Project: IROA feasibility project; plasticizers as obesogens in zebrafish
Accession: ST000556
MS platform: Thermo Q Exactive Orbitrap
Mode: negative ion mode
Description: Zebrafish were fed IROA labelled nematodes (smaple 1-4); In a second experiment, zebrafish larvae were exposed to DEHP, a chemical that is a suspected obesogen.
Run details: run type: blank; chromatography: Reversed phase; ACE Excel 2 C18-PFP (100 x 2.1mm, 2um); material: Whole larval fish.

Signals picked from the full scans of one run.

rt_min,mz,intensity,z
0.62,334.897,3.9e4,-
0.62,304.903,3.4e4,-
0.62,89.011,2.9e4,-
0.62,338.894,2.8e4,-
0.62,470.926,2.7e4,-
0.62,321.841,2.4e4,-
0.62,474.895,2.1e4,-
0.62,129.976,2.0e4,-
0.62,350.890,2.0e4,-
0.62,400.868,1.9e4,-
0.62,582.886,1.4e5,-
0.62,402.885,1.0e5,-
0.62,114.936,8.9e4,-
0.62,178.957,7.8e4,-
0.62,340.936,7.4e4,-
0.62,404.882,6.4e4,-
0.62,116.934,4.6e4,-
0.62,222.947,4.6e4,-
0.62,406.881,4.5e4,-
0.62,714.828,4.2e4,-
0.62,326.314,2.7e4,-
0.62,167.991,2.2e4,-
0.62,274.939,2.1e4,-
0.62,206.952,1.9e4,-
0.62,546.844,1.9e4,-
0.62,362.920,1.8e4,-
0.62,193.907,1.8e4,-
0.62,498.916,1.7e4,-
0.63,128.980,1.4e5,-
0.63,172.970,5.8e4,-
0.63,184.970,5.3e4,-
0.63,617.855,5.0e4,-
0.63,199.981,3.9e4,-
0.63,211.981,3.4e4,-
0.63,616.847,3.3e4,-
0.63,234.369,2.8e4,-
0.63,449.895,2.3e4,-
0.63,494.912,2.2e4,-
0.63,636.848,1.3e4,-
0.63,755.857,1.1e5,-
0.63,378.888,8.3e4,-
0.63,718.848,8.2e4,1
0.63,445.869,7.9e4,-
0.63,760.852,6.6e4,-
0.63,548.859,4.2e4,-
0.63,722.362,4.2e4,1
0.63,551.881,4.1e4,-
0.63,292.951,4.0e4,-
0.63,689.369,2.4e4,-
0.64,756.853,1.1e5,-
0.64,857.833,8.9e4,-
0.64,653.864,8.5e4,-
0.64,891.829,7.0e4,-
0.64,582.847,6.8e4,-
0.64,754.842,6.4e4,-
0.64,619.867,6.4e4,-
0.64,994.809,5.9e4,-
0.64,650.832,4.9e4,-
0.64,670.858,4.4e4,-
0.64,923.810,3.9e4,-
0.64,824.340,3.8e4,-
0.64,356.906,3.7e4,-
0.64,656.379,3.7e4,-
0.64,760.370,3.6e4,-
0.64,552.887,3.2e4,-
0.64,791.344,3.1e4,-
0.64,336.941,2.4e4,-
0.64,198.895,2.4e4,-
0.64,789.848,1.4e5,-
0.64,721.856,1.2e5,-
0.64,468.883,9.2e4,-
0.64,662.838,7.4e4,-
0.64,583.852,6.0e4,-
0.64,155.991,5.8e4,-
0.64,244.928,4.4e4,-
0.64,690.374,4.3e4,-
0.64,686.852,4.1e4,-
0.64,517.883,4.1e4,-
0.64,481.877,3.4e4,1
0.64,689.869,1.5e5,-
0.64,446.875,1.4e5,1
0.64,390.893,1.3e5,-
0.64,458.880,1.3e5,-
0.64,514.859,1.3e5,1
0.64,402.913,1.3e5,-
0.64,688.863,1.2e5,-
0.64,963.330,1.1e5,-
0.64,526.869,1.0e5,-
0.64,687.861,9.6e4,-
0.64,730.832,8.7e4,-
0.64,761.845,8.5e4,-
0.64,692.842,7.7e4,-
0.64,727.852,7.6e4,-
0.64,724.364,7.1e4,-
0.64,795.837,6.6e4,-
0.64,934.793,6.4e4,-
0.64,928.328,6.1e4,-
0.64,863.821,5.6e4,-
0.64,716.814,5.5e4,-
0.64,140.980,5.4e4,-
0.64,894.333,5.0e4,-
0.64,113.981,4.6e4,-
0.64,826.353,4.5e4,-
0.64,479.861,4.1e4,-
0.64,736.800,3.6e4,-
0.64,581.842,3.1e4,-
0.64,208.937,2.9e4,-
0.64,621.375,2.9e4,1
0.64,630.885,2.9e4,-
0.64,553.897,2.8e4,-
0.64,142.996,2.5e4,-
0.64,604.882,1.4e4,-
0.64,687.356,1.3e4,-
0.65,691.381,1.3e5,2
0.65,620.876,1.2e5,-
0.65,866.803,9.2e4,-
0.65,622.891,8.9e4,-
0.65,925.826,8.5e4,-
0.65,594.856,7.9e4,-
0.65,798.818,7.2e4,-
0.65,997.326,7.2e4,-
0.65,657.385,6.8e4,-
0.65,897.821,5.4e4,-
0.65,962.324,3.0e4,-
0.65,786.839,1.1e5,-
0.66,226.887,1.4e5,-
0.66,148.944,1.2e5,-
0.66,544.744,1.4e5,-
0.66,292.853,1.3e5,-
0.66,585.661,1.2e5,-
0.66,761.534,8.9e4,-
0.66,468.727,8.1e4,-
0.66,164.927,6.5e4,-
0.66,594.674,6.2e4,-
0.67,721.525,1.5e5,-
0.67,669.584,1.4e5,-
0.67,826.509,1.4e5,-
0.67,671.601,1.3e5,-
0.67,697.562,1.2e5,-
0.67,134.875,1.2e5,-
0.67,882.466,1.1e5,-
0.67,517.676,1.1e5,-
0.67,758.523,1.1e5,-
0.67,546.656,9.8e4,-
0.67,551.669,9.7e4,-
0.67,635.591,1.5e5,-
0.67,872.435,1.5e5,-
0.67,818.473,1.5e5,-
0.67,785.501,1.3e5,-
0.67,870.434,1.3e5,-
0.67,665.571,1.2e5,-
0.67,731.554,1.2e5,-
0.67,540.640,1.1e5,-
0.67,642.605,1.1e5,-
0.67,842.457,1.1e5,-
0.67,136.872,1.0e5,-
0.67,158.979,9.6e4,-
0.67,174.828,9.3e4,-
0.67,693.549,1.5e5,-
0.67,752.507,1.5e5,1
0.67,773.474,1.4e5,-
0.67,837.435,1.2e5,-
0.67,577.632,1.1e5,-
0.68,541.640,1.3e5,-
0.68,718.510,1.3e5,-
0.68,505.653,1.2e5,-
0.68,537.624,1.1e5,-
0.68,917.688,9.2e4,-
0.68,891.385,5.5e4,-
0.68,840.443,1.1e5,-
0.68,889.369,9.5e4,-
0.68,774.463,1.4e5,-
0.68,477.670,1.2e5,-
0.68,542.639,1.0e5,-
0.68,400.737,1.0e5,-
0.68,538.623,9.9e4,-
0.68,277.835,4.4e4,-
0.69,888.376,1.4e5,1
0.69,478.667,1.4e5,-
0.69,535.626,1.4e5,-
0.69,471.656,1.0e5,-
0.69,893.383,9.9e4,-
0.69,216.833,9.8e4,-
0.70,893.687,5.7e4,-
0.70,886.358,1.5e5,-
0.70,848.391,1.4e5,-
0.70,644.531,1.1e5,-
0.70,475.650,1.4e5,-
0.70,703.487,1.3e5,-
0.70,392.707,1.1e5,-
0.70,529.615,1.1e5,-
0.70,334.747,1.0e5,-
0.70,938.319,9.1e4,-
0.70,673.510,7.8e4,-
0.71,586.577,1.5e5,-
0.71,941.311,1.4e5,-
0.71,626.539,1.2e5,-
0.71,510.622,8.5e4,-
0.71,344.801,6.1e4,-
0.72,81.978,8.0e4,-
0.72,404.757,2.8e4,-
0.72,221.070,9.4e4,-
0.72,400.763,3.1e4,-
0.72,462.715,2.8e4,-
0.72,170.833,1.1e5,-
0.72,172.844,1.1e5,-
0.72,155.866,5.2e4,-
0.72,186.841,2.0e4,-
0.73,158.847,9.6e4,-
0.73,153.869,8.4e4,-
0.73,172.831,7.5e4,-
0.73,168.836,6.9e4,-
0.73,166.833,4.8e4,-
0.73,189.989,4.2e4,-
0.73,132.868,4.0e4,-
0.73,174.828,3.8e4,-
0.73,98.966,3.8e4,-
0.73,171.847,3.2e4,-
0.73,138.875,2.9e4,-
0.73,166.854,2.3e4,-
0.73,89.991,1.1e5,-
0.73,96.969,1.0e5,-
0.73,174.840,4.2e4,-
0.73,134.865,3.8e4,-
0.73,205.840,3.8e4,-
0.73,148.990,3.4e4,-
0.73,207.836,3.2e4,-
0.73,173.990,3.1e4,-
0.73,161.842,2.8e4,-
0.73,84.951,2.2e4,-
0.73,184.845,2.0e4,-
0.73,136.863,1.8e4,-
0.73,256.974,1.7e4,-
0.73,157.863,1.7e4,-
0.73,178.834,1.2e5,-
0.73,176.837,1.2e5,-
0.73,223.848,5.3e4,-
0.73,180.831,3.7e4,-
0.73,177.845,2.4e4,-
0.73,184.006,1.6e4,-
0.73,107.985,1.5e4,-
0.73,84.976,1.5e4,-
0.73,118.051,1.4e4,-
0.73,180.875,1.3e4,-
0.73,200.001,1.3e4,-
0.74,72.992,1.5e5,-
0.74,78.918,1.0e5,-
0.74,241.758,5.4e4,-
0.74,83.975,4.0e4,-
0.74,243.755,3.6e4,-
0.74,217.029,2.9e4,-
0.74,206.789,1.8e4,-
0.74,130.015,1.7e4,-
0.74,139.001,1.7e4,-
0.74,220.855,1.4e4,-
0.74,139.997,1.3e5,-
0.74,174.987,6.6e4,-
0.74,104.020,2.7e4,-
0.74,220.012,2.3e4,-
0.74,213.997,1.5e4,-
0.74,190.998,9.4e4,-
0.74,190.002,8.5e4,-
0.74,200.805,4.7e4,-
0.74,203.799,4.5e4,-
0.74,235.005,4.1e4,-
0.74,291.013,3.4e4,-
0.74,218.993,2.9e4,-
0.74,239.760,2.7e4,-
0.74,221.009,2.2e4,-
0.74,289.020,1.9e4,-
0.75,215.033,8.3e4,-
0.75,245.012,7.9e4,-
0.75,214.014,5.9e4,-
0.75,105.017,5.3e4,-
0.75,113.988,5.0e4,-
0.75,172.006,4.8e4,-
0.75,98.966,4.6e4,-
0.75,234.008,4.3e4,-
0.75,175.009,4.2e4,-
0.75,215.996,4.2e4,-
0.75,290.015,4.0e4,-
0.75,174.942,4.0e4,-
0.75,148.864,3.6e4,-
0.75,131.013,2.8e4,-
0.75,217.997,2.0e4,-
0.75,257.026,1.5e4,-
0.75,200.009,1.4e4,-
0.75,212.857,4.9e4,-
0.75,213.018,4.0e4,-
0.75,233.010,4.0e4,-
0.75,160.990,3.4e4,-
0.75,92.905,2.0e4,-
0.75,258.021,1.5e4,-
0.75,171.009,1.4e4,-
0.76,156.895,1.4e5,-
0.76,84.008,8.2e4,-
0.76,221.851,3.8e4,-
0.76,188.006,2.9e4,-
0.76,232.013,2.6e4,-
0.76,204.004,2.0e4,-
0.76,130.889,1.8e4,-
0.76,400.763,1.7e4,-
0.76,380.778,1.7e4,-
0.76,225.845,1.6e4,-
0.76,230.881,1.6e4,-
0.76,562.586,1.5e4,-
0.76,440.681,1.4e4,-
0.76,144.869,1.3e5,-
0.76,228.884,7.1e4,-
0.76,189.002,6.2e4,-
0.76,118.952,6.2e4,-
0.76,344.801,5.1e4,-
0.76,264.781,4.6e4,-
0.76,260.787,3.9e4,-
0.76,154.918,3.0e4,-
0.76,244.972,2.1e4,-
0.76,178.878,2.1e4,-
0.76,396.823,1.9e4,-
0.76,216.851,1.8e4,-
0.76,266.779,1.7e4,-
0.76,284.846,1.5e5,-
0.76,286.842,1.4e5,-
0.76,262.864,1.3e5,-
0.76,206.902,1.2e5,-
0.76,264.860,1.2e5,-
0.76,131.998,1.2e5,-
0.76,226.887,1.0e5,-
0.76,76.958,8.8e4,-
0.76,132.921,6.4e4,-
0.76,446.902,6.4e4,-
0.76,262.784,6.3e4,-
0.76,266.858,4.0e4,-
0.76,158.892,3.6e4,-
0.76,146.046,3.5e4,-
0.76,163.005,3.1e4,-
0.76,179.842,2.5e4,-
0.76,402.760,2.5e4,-
0.76,346.799,2.4e4,-
0.76,121.012,2.3e4,-
0.77,316.882,9.5e4,-
0.77,203.983,6.5e4,-
0.77,168.929,5.7e4,-
0.77,334.922,5.0e4,-
0.77,392.883,4.9e4,-
0.77,134.918,4.7e4,-
0.77,288.841,4.5e4,-
0.77,135.030,2.5e4,-
0.77,212.887,2.5e4,-
0.77,90.956,2.2e4,-
0.77,187.861,2.0e4,-
0.77,320.743,2.0e4,-
0.77,84.990,1.9e4,-
0.77,322.739,1.8e4,-
0.77,94.980,1.7e4,-
0.77,394.880,1.5e4,-
0.77,138.970,1.5e4,-
0.77,270.814,1.5e4,-
0.77,177.980,1.5e4,-
0.77,119.947,9.7e4,-
0.77,536.897,9.5e4,-
0.77,338.864,7.3e4,-
0.77,96.960,7.0e4,-
0.77,260.921,6.8e4,-
0.77,318.879,6.6e4,-
0.77,154.928,6.1e4,-
0.77,340.937,5.7e4,-
0.77,340.861,5.1e4,-
0.77,648.875,4.7e4,-
0.77,121.944,3.8e4,-
0.77,214.853,3.8e4,-
0.77,372.898,2.9e4,-
0.77,173.966,2.8e4,-
0.77,358.948,2.6e4,-
0.77,282.902,2.0e4,-
0.77,214.883,2.0e4,-
0.77,278.980,1.7e4,-
0.77,330.771,1.6e4,-
0.77,370.902,8.1e4,-
0.77,280.906,5.9e4,-
0.77,172.970,4.9e4,-
0.77,198.888,3.2e4,-
0.77,208.937,2.0e4,-
0.77,272.812,2.0e4,-
0.77,208.899,2.0e4,-
0.77,170.926,1.9e4,-
0.77,398.820,1.5e4,-
0.77,99.020,1.5e4,-
0.77,431.105,1.5e4,-
0.78,278.829,6.2e4,-
0.78,222.947,3.4e4,-
0.78,230.975,2.2e4,-
0.78,156.925,2.2e4,-
0.78,336.788,2.2e4,-
0.78,174.088,1.9e4,-
0.78,120.949,1.8e4,-
0.78,470.925,1.8e4,-
0.78,452.914,1.4e4,-
0.78,280.826,4.3e4,-
0.78,138.965,3.9e4,-
0.78,425.923,2.8e4,1
